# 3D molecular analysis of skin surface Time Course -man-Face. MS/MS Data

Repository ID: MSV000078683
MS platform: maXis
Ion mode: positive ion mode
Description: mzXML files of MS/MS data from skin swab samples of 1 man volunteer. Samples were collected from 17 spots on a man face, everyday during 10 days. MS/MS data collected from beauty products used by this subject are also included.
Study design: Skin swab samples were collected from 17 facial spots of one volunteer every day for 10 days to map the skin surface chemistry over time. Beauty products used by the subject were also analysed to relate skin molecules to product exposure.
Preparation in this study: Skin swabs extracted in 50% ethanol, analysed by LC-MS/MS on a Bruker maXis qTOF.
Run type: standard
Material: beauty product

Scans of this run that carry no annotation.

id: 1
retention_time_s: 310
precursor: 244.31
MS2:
135.05: 375; 156.98: 365; 169.10: 365; 182.63: 529; 206.53: 96; 216.88: 346;
226.18: 404; 244.26: 1000

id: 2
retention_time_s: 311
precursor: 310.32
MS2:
88.65: 33; 107.97: 220; 115.42: 113; 147.08: 253; 243.93: 340; 257.98: 193;
264.56: 227; 271.26: 300; 279.22: 367; 286.95: 247; 299.62: 367; 310.13: 273;
310.27: 1000

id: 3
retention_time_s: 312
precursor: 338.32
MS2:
148.00: 350; 213.79: 350; 242.29: 270; 247.98: 310; 290.40: 420; 336.21: 480;
338.11: 1000; 338.18: 360; 338.27: 250

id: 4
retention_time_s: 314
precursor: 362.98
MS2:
158.96: 1000; 198.56: 848; 226.95: 780; 228.93: 373; 323.71: 525

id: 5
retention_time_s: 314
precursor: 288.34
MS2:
106.09: 114; 120.47: 90; 144.28: 86; 189.44: 110; 224.90: 96; 249.11: 114;
256.49: 80; 281.18: 106; 286.13: 94; 286.27: 86; 286.30: 94; 286.54: 94;
288.25: 80; 288.29: 1000

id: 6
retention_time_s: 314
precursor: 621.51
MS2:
157.89: 233; 238.87: 375; 244.27: 233; 302.17: 300; 308.12: 225; 415.00: 283;
452.09: 408; 536.25: 183; 542.88: 308; 552.93: 258; 558.75: 267; 580.75: 242;
621.27: 267; 621.42: 1000

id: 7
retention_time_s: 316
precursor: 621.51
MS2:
158.96: 112; 250.18: 107; 268.93: 90; 299.19: 107; 310.86: 140; 338.87: 115;
365.13: 234; 421.10: 97; 498.14: 95; 505.86: 102; 541.78: 92; 545.96: 120;
557.89: 127; 621.42: 1000

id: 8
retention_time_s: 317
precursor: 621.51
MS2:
98.28: 593; 226.96: 640; 228.92: 465; 233.21: 512; 236.16: 512; 279.21: 500;
288.92: 477; 295.13: 500; 365.15: 604; 420.97: 570; 528.79: 500; 572.85: 523;
576.76: 604; 621.41: 1000

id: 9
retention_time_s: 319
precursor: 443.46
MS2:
82.42: 329; 135.06: 374; 152.13: 285; 194.05: 348; 264.93: 329; 279.19: 297;
284.16: 316; 299.19: 329; 329.24: 443; 331.92: 297; 340.32: 620; 419.21: 342;
441.30: 430; 443.39: 1000

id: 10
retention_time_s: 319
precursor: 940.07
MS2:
250.15: 833; 382.26: 750; 583.71: 783; 675.14: 817; 740.90: 600; 776.28: 900;
797.02: 683; 825.33: 1000; 864.93: 633; 888.41: 750; 892.51: 650; 897.06: 683;
897.50: 700; 904.44: 717

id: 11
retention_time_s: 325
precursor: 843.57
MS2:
107.59: 36; 120.96: 29; 142.94: 121; 144.94: 34; 147.51: 30; 208.10: 31;
216.82: 39; 225.69: 29; 311.13: 1000; 312.13: 199; 313.12: 75; 329.14: 64;
577.28: 50; 578.28: 67

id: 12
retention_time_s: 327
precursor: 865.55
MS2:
142.94: 273; 143.94: 64; 186.85: 73; 289.13: 81; 311.13: 660; 311.62: 63;
312.13: 109; 313.13: 112; 317.17: 63; 599.26: 1000; 599.40: 73; 600.27: 445;
601.26: 225; 615.24: 67
